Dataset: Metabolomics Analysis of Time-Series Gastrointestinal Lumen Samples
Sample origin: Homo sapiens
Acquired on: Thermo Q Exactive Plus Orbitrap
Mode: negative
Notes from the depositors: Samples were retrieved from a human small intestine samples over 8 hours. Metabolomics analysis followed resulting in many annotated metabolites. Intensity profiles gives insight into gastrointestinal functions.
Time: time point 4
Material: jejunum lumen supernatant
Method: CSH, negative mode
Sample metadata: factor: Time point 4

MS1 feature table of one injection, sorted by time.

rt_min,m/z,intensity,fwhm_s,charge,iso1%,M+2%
8.10,215.0809,7.3e4,6,-,-,-
8.10,159.9774,6.6e4,10,-,-,-
8.11,121.0279,1.5e5,2,-,-,-
8.11,141.0217,1.4e5,7,-,-,-
8.11,286.1103,1.1e5,2,-,-,-
8.11,129.0542,5.8e4,2,-,-,-
8.12,140.9839,1.5e5,3,-,-,-
8.12,218.9624,1.0e5,5,-,-,-
8.12,212.0451,1.7e5,2,-,-,-
8.12,215.0809,8.4e4,2,-,-,-
8.13,158.9773,5.8e4,3,-,-,-
8.14,232.9782,1.6e5,2,-,-,-
8.14,157.0855,1.1e5,2,-,-,-
8.14,508.9837,6.8e4,3,-,-,-
8.15,198.0581,2.3e5,57,-,-,-
8.15,129.0905,6.5e4,5,-,-,-
8.15,322.8930,5.9e4,2,-,-,-
8.16,212.0516,2.4e5,14,-,-,-
8.16,482.3319,7.1e4,13,-,-,-
8.17,212.0992,2.1e5,7,-,-,-
8.17,486.8989,1.1e5,4,-,-,-
8.17,508.9348,5.7e4,15,-,-,-
8.18,316.1031,1.5e5,3,-,-,-
8.18,146.0232,1.3e5,4,-,-,-
8.19,396.9296,1.7e5,4,-,-,-
8.19,379.2672,1.2e5,5,-,-,-
8.19,494.9194,6.6e4,19,-,-,-
8.19,211.0661,6.3e4,4,-,-,-
8.19,370.8675,1.2e5,1,-,-,-
8.20,409.2436,1.2e5,8,-,-,-
8.21,135.0342,2.6e5,11,-,-,-
8.21,359.1522,5.8e4,12,-,-,-
8.21,292.8905,1.7e5,11,-,-,-
8.21,212.0474,1.6e5,3,-,-,-
8.21,450.3133,6.5e4,3,-,-,-
8.23,141.0517,1.9e5,4,-,-,-
8.23,619.4599,1.9e5,8,-,-,-
8.23,322.9474,1.0e5,12,-,-,-
8.23,215.0810,6.6e4,8,-,-,-
8.23,159.1011,5.8e4,5,-,-,-
8.24,141.0461,1.6e5,12,-,-,-
8.24,404.9505,6.3e4,19,-,-,-
8.25,242.9845,1.1e5,4,-,-,-
8.25,413.0017,7.1e4,9,-,-,-
8.26,447.2166,1.1e5,3,-,-,-
8.27,213.0889,1.7e5,7,-,-,-
8.27,316.9832,1.6e5,6,-,-,-
8.27,325.1832,1.5e5,4,-,-,-
8.27,352.9767,1.1e5,4,-,-,-
8.27,119.0235,6.6e4,2,-,-,-
8.27,114.9347,6.2e4,9,-,-,-
8.27,819.6385,1.2e5,4,-,-,-
8.27,434.3371,1.2e5,3,-,-,-
8.27,256.0819,6.9e4,4,-,-,-
8.29,344.9781,2.1e5,12,-,-,-
8.29,291.0428,1.5e5,2,-,-,-
8.29,418.9116,1.3e5,4,-,-,-
8.29,212.9307,6.0e4,6,-,-,-
8.30,140.9839,1.7e5,2,-,-,-
8.30,155.9454,1.5e5,3,-,-,-
8.30,220.9948,1.4e5,7,-,-,-
8.30,440.9479,6.1e4,15,-,-,-
8.30,224.0222,5.8e4,6,-,-,-
8.31,135.0343,2.4e5,3,-,-,-
8.31,176.9480,1.5e5,4,-,-,-
8.31,262.9263,1.2e5,4,-,-,-
8.31,227.2008,1.0e5,1,-,-,-
8.31,330.9139,6.9e4,3,-,-,-
8.32,148.1116,1.3e5,2,-,-,-
8.32,292.8905,1.8e5,3,-,-,-
8.32,233.9229,1.4e5,3,-,-,-
8.32,334.1057,6.4e4,17,-,-,-
8.32,482.9842,6.1e4,8,-,-,-
8.33,391.2722,7.5e4,3,-,-,-
8.33,448.9953,6.3e4,14,-,-,-
8.34,159.9775,6.1e4,8,-,-,-
8.34,492.3606,1.8e5,2,-,-,-
8.34,211.2221,6.5e4,6,-,-,-
8.35,215.0810,1.2e5,3,-,-,-
8.36,684.6053,1.4e5,3,-,-,-
8.37,135.0342,2.5e5,10,-,-,-
8.37,213.0886,1.8e5,4,-,-,-
8.37,398.9856,1.2e5,3,-,-,-
8.38,212.0382,9.7e4,4,-,-,-
8.38,217.0065,5.8e4,4,-,-,-
8.38,142.0395,5.8e4,12,-,-,-
8.38,139.0055,4.1e5,9,-,-,-
8.39,450.3136,1.2e5,4,-,-,-
8.39,263.0118,1.1e5,7,-,-,-
8.39,215.0807,7.4e4,6,-,-,-
8.39,359.1517,5.9e4,6,-,-,-
8.39,212.0475,1.8e5,4,-,-,-
8.39,370.2429,1.2e5,4,-,-,-
8.42,311.1677,1.7e5,8,-,-,-
8.42,213.0149,8.7e4,20,-,-,-
8.43,508.9348,6.4e4,4,-,-,-
8.43,186.1124,1.2e5,3,-,-,-
8.44,316.9833,1.3e5,2,-,-,-
8.44,483.3262,1.1e5,9,-,-,-
8.44,215.0804,9.3e4,6,-,-,-
8.44,136.9896,1.2e5,4,-,-,-
8.44,269.2478,6.9e4,18,-,-,-
8.44,370.8674,6.6e4,23,-,-,-
8.44,242.9845,6.3e4,3,-,-,-
8.45,214.1279,5.8e4,5,-,-,-
8.45,171.1376,1.9e5,4,-,-,-
8.47,281.2477,1.5e5,6,-,-,-
8.47,391.2729,1.0e5,2,-,-,-
8.47,469.0273,6.9e4,11,-,-,-
8.48,286.1105,1.1e5,8,-,-,-
8.48,278.9381,6.0e4,4,-,-,-
8.48,157.0105,5.7e4,2,-,-,-
8.49,129.0906,1.4e5,4,-,-,-
8.49,138.0181,1.3e5,4,-,-,-
8.49,248.9961,6.7e4,9,-,-,-
8.49,158.9701,5.9e4,3,-,-,-
8.50,129.0541,1.1e5,5,-,-,-
8.50,127.0023,6.2e4,5,-,-,-
8.50,196.0237,6.1e4,9,-,-,-
8.51,115.9191,1.8e5,2,-,-,-
8.51,135.0342,2.5e5,2,-,-,-
8.51,181.0078,6.3e4,9,-,-,-
8.52,322.8928,7.2e4,3,-,-,-
8.53,137.0260,1.9e5,19,-,-,-
8.53,146.0232,1.0e5,12,-,-,-
8.53,370.2424,6.1e4,5,-,-,-
8.53,383.1736,6.0e4,11,-,-,-
8.53,348.9646,5.8e4,3,-,-,-
8.54,118.0282,2.0e5,18,-,-,-
8.54,239.0949,6.8e4,6,-,-,-
8.54,269.2481,6.5e4,4,-,-,-
8.55,212.9263,2.9e5,5,-,-,-
8.55,379.2669,7.6e4,10,-,-,-
8.55,211.2263,3.0e5,3,-,-,-
8.55,212.0993,2.3e5,8,-,-,-
8.55,352.9766,7.1e4,10,-,-,-
8.56,143.1062,3.5e5,27,-,-,-
8.56,135.0342,2.6e5,9,-,-,-
8.56,334.1058,6.2e4,5,-,-,-
8.57,262.9753,1.4e5,3,-,-,-
8.58,306.0258,6.6e4,4,-,-,-
8.58,215.0669,6.3e4,4,-,-,-
8.58,213.0885,1.7e5,3,-,-,-
8.58,215.0811,1.4e5,7,-,-,-
8.60,140.9844,2.1e5,3,-,-,-
8.60,157.0855,1.2e5,2,-,-,-
8.60,440.9477,7.1e4,14,-,-,-
8.60,292.8905,1.6e5,11,-,-,-
8.60,310.9012,1.3e5,4,-,-,-
8.61,233.1539,6.7e4,6,-,-,-
8.61,396.9294,1.9e5,2,-,-,-
8.62,300.9109,1.5e5,6,-,-,-
8.62,239.0950,6.1e4,5,-,-,-
8.62,155.9454,1.5e5,3,-,-,-
8.62,450.3134,1.3e5,1,-,-,-
8.62,217.0065,7.5e4,6,-,-,-
8.63,330.9988,2.1e5,3,-,-,-
8.63,316.9832,1.6e5,6,-,-,-
8.63,215.0805,1.0e5,3,-,-,-
8.63,297.1520,6.3e4,9,-,-,-
8.64,137.0260,1.9e5,6,-,-,-
8.64,213.0204,1.6e5,19,-,-,-
8.64,156.9796,1.4e5,4,-,-,-
8.64,242.9841,7.0e4,5,-,-,-
8.64,494.9195,6.8e4,8,-,-,-
8.64,322.8929,6.2e4,6,-,-,-
8.65,139.0054,4.2e5,7,-,-,-
8.65,384.9701,6.3e4,12,-,-,-
8.66,352.9766,1.1e5,5,-,-,-
8.66,344.9293,1.8e5,9,-,-,-
8.66,483.3263,1.2e5,8,-,-,-
8.66,391.2740,1.2e5,3,-,-,-
8.67,226.0535,5.7e4,25,-,-,-
8.68,269.0876,1.2e5,4,-,-,-
8.68,414.8860,6.5e4,12,-,-,-
8.68,212.9261,2.5e5,2,-,-,-
8.69,210.9304,1.8e5,5,-,-,-
8.69,577.4132,6.6e4,4,-,-,-
8.70,146.9643,6.3e4,9,-,-,-
8.71,394.2873,6.9e4,2,-,-,-
8.71,269.2478,5.9e4,5,-,-,-
8.72,426.9318,1.8e5,3,-,-,-
8.72,325.1833,1.7e5,4,-,-,-
8.72,322.8929,6.8e4,3,-,-,-
8.73,212.0960,3.0e5,6,-,-,-
8.73,619.4600,2.1e5,10,-,-,-
8.73,212.9307,5.8e4,7,-,-,-
8.73,256.0818,6.7e4,18,-,-,-
8.74,620.4621,1.4e5,8,-,-,-
8.74,215.0814,1.3e5,3,-,-,-
8.74,379.2671,9.8e4,5,-,-,-
8.75,212.0994,2.8e5,3,-,-,-
8.75,777.5905,7.1e4,9,-,-,-
8.75,297.9966,7.0e4,24,-,-,-
8.77,137.0260,2.5e5,8,-,-,-
8.77,286.1105,6.9e4,7,-,-,-
8.77,196.0238,6.8e4,10,-,-,-
8.77,218.9624,6.7e4,13,-,-,-
8.77,233.1540,6.2e4,4,-,-,-
8.78,135.0342,2.5e5,4,-,-,-
8.78,286.9109,2.1e5,9,-,-,-
8.78,270.9742,7.0e4,20,-,-,-
8.78,359.1524,6.8e4,10,-,-,-
8.78,242.9844,6.1e4,5,-,-,-
8.78,468.9688,5.9e4,4,-,-,-
8.78,486.8987,1.2e5,2,-,-,-
8.78,224.0221,7.0e4,2,-,-,-
8.79,188.9703,1.7e5,3,-,-,-
8.79,336.9088,1.5e5,2,-,-,-
8.79,577.4123,1.2e5,2,-,-,-
8.79,352.9768,1.0e5,3,-,-,-
8.79,171.0184,6.0e4,7,-,-,-
8.81,211.2265,2.7e5,5,-,-,-
8.81,212.9262,2.6e5,5,-,-,-
8.82,139.0054,4.1e5,3,-,-,-
8.82,213.0155,9.2e4,8,-,-,-
8.82,159.1011,5.9e4,7,-,-,-
8.83,227.2007,7.0e4,7,-,-,-
8.84,212.0517,2.7e5,13,-,-,-
8.84,434.9800,6.1e4,2,-,-,-
8.84,212.1065,6.0e4,5,-,-,-
8.84,212.0993,1.7e5,3,-,-,-
8.84,394.2864,7.0e4,8,-,-,-
8.84,266.9624,6.0e4,4,-,-,-
8.85,139.0054,2.9e5,2,-,-,-
8.85,820.6411,7.4e4,10,-,-,-
8.85,159.9774,6.9e4,27,-,-,-
8.85,278.9380,6.5e4,7,-,-,-
8.87,212.1026,1.6e5,6,-,-,-
8.87,418.9117,1.2e5,3,-,-,-
8.87,332.9943,6.8e4,11,-,-,-
8.87,171.1376,1.9e5,11,-,-,-
8.87,445.2202,1.7e5,3,-,-,-
8.87,409.2436,1.4e5,4,-,-,-
8.87,136.9896,1.3e5,6,-,-,-
8.87,286.1108,1.3e5,3,-,-,-
8.87,418.9663,1.1e5,2,-,-,-
8.87,508.9352,6.3e4,9,-,-,-
8.88,434.9798,1.2e5,2,-,-,-
8.88,348.9647,1.3e5,5,-,-,-
8.88,154.9947,7.1e4,10,-,-,-
8.88,482.9846,6.4e4,7,-,-,-
8.88,455.2484,6.4e4,4,-,-,-
8.88,214.1267,6.1e4,23,-,-,-
8.89,135.0343,2.5e5,16,-,-,-
8.89,322.8930,7.6e4,13,-,-,-
8.90,383.1737,1.2e5,10,-,-,-
8.90,482.3319,1.2e5,4,-,-,-
8.90,263.0119,1.2e5,7,-,-,-
8.90,274.9709,6.1e4,8,-,-,-
8.91,213.0210,1.7e5,9,-,-,-
8.91,306.0256,1.3e5,6,-,-,-
8.91,256.0819,1.0e5,13,-,-,-
8.91,119.0235,6.2e4,7,-,-,-
8.92,239.0947,1.2e5,7,-,-,-
8.92,370.8674,1.0e5,11,-,-,-
8.92,119.9454,6.4e4,5,-,-,-
8.92,330.9140,6.2e4,11,-,-,-
8.94,332.9945,1.2e5,5,-,-,-
8.94,215.0804,1.2e5,6,-,-,-
8.95,217.0380,7.1e4,8,-,-,-
8.95,404.9505,7.1e4,29,-,-,-
8.95,705.5511,6.6e4,6,-,-,-
8.95,218.9624,6.3e4,15,-,-,-
8.95,212.0994,1.6e5,7,-,-,-
8.95,196.0237,1.2e5,5,-,-,-
8.95,394.2862,5.9e4,3,-,-,-
8.96,242.9845,1.1e5,3,-,-,-
8.96,373.0457,7.0e4,10,-,-,-
8.96,256.9560,6.7e4,13,-,-,-
8.97,463.0107,6.4e4,6,-,-,-
8.98,212.1219,1.6e5,4,-,-,-
8.98,404.8960,1.5e5,1,-,-,-
8.98,211.2219,6.6e4,3,-,-,-
8.98,213.0148,6.3e4,4,-,-,-
8.98,235.9785,6.1e4,3,-,-,-
8.98,157.0142,6.0e4,12,-,-,-
8.98,426.9320,2.1e5,3,-,-,-
8.98,439.2821,1.5e5,3,-,-,-
8.98,469.0274,1.5e5,4,-,-,-
8.98,215.0812,1.3e5,6,-,-,-
8.98,348.9648,6.8e4,4,-,-,-
8.98,445.3527,6.3e4,4,-,-,-
8.99,469.2644,2.6e5,25,-,-,-
8.99,492.3607,2.3e5,3,-,-,-
8.99,819.6381,1.8e5,5,-,-,-
8.99,434.3372,1.6e5,3,-,-,-
8.99,777.5905,1.5e5,4,-,-,-
8.99,483.3270,1.4e5,4,-,-,-
8.99,440.9478,1.3e5,5,-,-,-
8.99,370.2427,1.2e5,3,-,-,-
8.99,486.8985,1.1e5,5,-,-,-
8.99,158.9703,7.0e4,5,-,-,-
8.99,359.1523,6.4e4,17,-,-,-
8.99,269.2478,6.3e4,3,-,-,-
8.99,159.9774,6.2e4,13,-,-,-
8.99,297.1519,6.0e4,2,-,-,-
8.99,374.8937,5.9e4,3,-,-,-
8.99,116.0239,5.8e4,10,-,-,-
9.00,262.9265,1.4e5,2,-,-,-
9.00,382.9140,1.3e5,3,-,-,-
9.00,286.1106,7.0e4,7,-,-,-
9.00,139.0055,4.3e5,7,-,-,-
9.00,137.0259,2.0e5,6,-,-,-
9.00,176.9824,1.9e5,2,-,-,-
9.00,192.9571,1.5e5,2,-,-,-
9.00,334.1055,1.2e5,3,-,-,-
9.01,140.9847,2.2e5,9,-,-,-
9.01,306.0257,1.5e5,3,-,-,-
9.01,284.2667,1.4e5,6,-,-,-
9.01,522.9996,6.4e4,10,-,-,-
9.01,160.9723,5.8e4,3,-,-,-
9.03,129.0541,6.2e4,11,-,-,-
9.03,116.9709,3.0e5,41,-,-,-
9.03,135.0344,2.1e5,4,-,-,-
9.04,270.9742,6.9e4,12,-,-,-
9.04,434.9800,6.9e4,2,-,-,-
9.04,394.2867,6.8e4,5,-,-,-
9.05,212.1026,1.4e5,3,-,-,-
9.06,146.0232,1.3e5,4,-,-,-
9.07,212.9261,2.8e5,5,-,-,-
9.07,332.9946,1.1e5,7,-,-,-
9.07,114.9347,5.9e4,8,-,-,-
9.07,396.9294,2.5e5,5,-,-,-
9.07,137.0259,2.0e5,4,-,-,-
9.07,420.3221,7.3e4,5,-,-,-
9.07,278.9379,6.2e4,3,-,-,-
9.09,171.1376,1.8e5,3,-,-,-
9.09,374.0129,7.5e4,10,-,-,-
9.09,440.9476,7.2e4,11,-,-,-
9.09,226.0534,6.9e4,30,-,-,-
9.09,384.9701,6.0e4,4,-,-,-
9.10,336.9088,1.4e5,6,-,-,-
9.10,330.9138,1.2e5,3,-,-,-
9.10,394.2614,1.2e5,6,-,-,-
9.10,227.2007,1.1e5,31,-,-,-
9.11,507.3722,1.4e5,3,-,-,-
9.11,232.9644,6.3e4,6,-,-,-
9.11,482.3315,6.1e4,4,-,-,-
9.11,262.9755,1.4e5,3,-,-,-
9.11,494.9195,1.3e5,4,-,-,-
9.11,126.9970,6.3e4,7,-,-,-
9.11,146.9644,5.8e4,4,-,-,-
9.12,288.0299,1.2e5,5,-,-,-
9.12,482.9845,6.3e4,7,-,-,-
9.13,276.9419,2.1e5,2,-,-,-
9.13,137.0259,1.9e5,3,-,-,-
9.13,398.9862,1.9e5,1,-,-,-
9.13,370.2423,1.2e5,7,-,-,-
9.13,158.9702,6.7e4,6,-,-,-
9.14,232.9782,1.5e5,4,-,-,-
9.14,409.2435,1.3e5,4,-,-,-
9.14,256.9560,6.4e4,4,-,-,-
9.14,213.0145,6.0e4,5,-,-,-
9.15,412.9165,1.4e5,8,-,-,-
9.15,370.8674,1.3e5,5,-,-,-
9.15,330.9141,5.9e4,7,-,-,-
9.16,213.1325,1.6e5,10,-,-,-
9.16,450.3132,1.2e5,5,-,-,-
9.16,418.9116,7.1e4,9,-,-,-
9.16,277.0273,7.0e4,27,-,-,-
9.17,318.9788,1.2e5,3,-,-,-
9.17,322.8930,1.1e5,6,-,-,-
9.17,777.5907,7.3e4,19,-,-,-
9.17,242.9844,5.8e4,5,-,-,-
9.17,128.0031,1.7e5,6,-,-,-
9.17,374.8934,1.2e5,6,-,-,-
9.17,212.1075,7.2e4,5,-,-,-
9.17,447.2171,7.0e4,7,-,-,-
9.18,115.9192,1.3e5,3,-,-,-
9.20,157.0105,6.7e4,13,-,-,-
9.21,138.0181,6.1e4,8,-,-,-
9.22,216.9956,7.4e4,21,-,-,-
9.22,256.9562,6.5e4,40,-,-,-
9.23,522.9994,1.3e5,4,-,-,-
9.23,404.8958,1.3e5,5,-,-,-
9.23,448.9954,1.3e5,5,-,-,-
9.23,292.0101,7.1e4,5,-,-,-
9.23,409.2435,6.5e4,3,-,-,-
9.23,114.9347,5.9e4,7,-,-,-
9.24,215.0804,9.0e4,4,-,-,-
9.24,242.9845,7.1e4,5,-,-,-
9.24,426.9319,1.9e5,10,-,-,-
9.24,322.9474,1.5e5,7,-,-,-
9.24,394.2615,1.1e5,4,-,-,-
9.25,211.2257,3.2e5,3,-,-,-
9.25,212.9267,3.1e5,5,-,-,-
9.25,274.9709,7.0e4,6,-,-,-
9.25,119.0235,6.3e4,5,-,-,-
9.26,212.0960,2.8e5,16,-,-,-
9.26,116.0238,6.2e4,3,-,-,-
9.27,316.9833,2.2e5,5,-,-,-
9.27,211.0661,5.8e4,6,-,-,-
9.27,217.0379,7.3e4,25,-,-,-
9.28,440.9475,7.0e4,4,-,-,-
9.29,137.0259,1.9e5,7,-,-,-
9.29,352.9767,1.4e5,3,-,-,-
9.29,820.6415,1.1e5,6,-,-,-
9.30,409.2437,1.3e5,1,-,-,-
9.30,212.0383,1.1e5,2,-,-,-
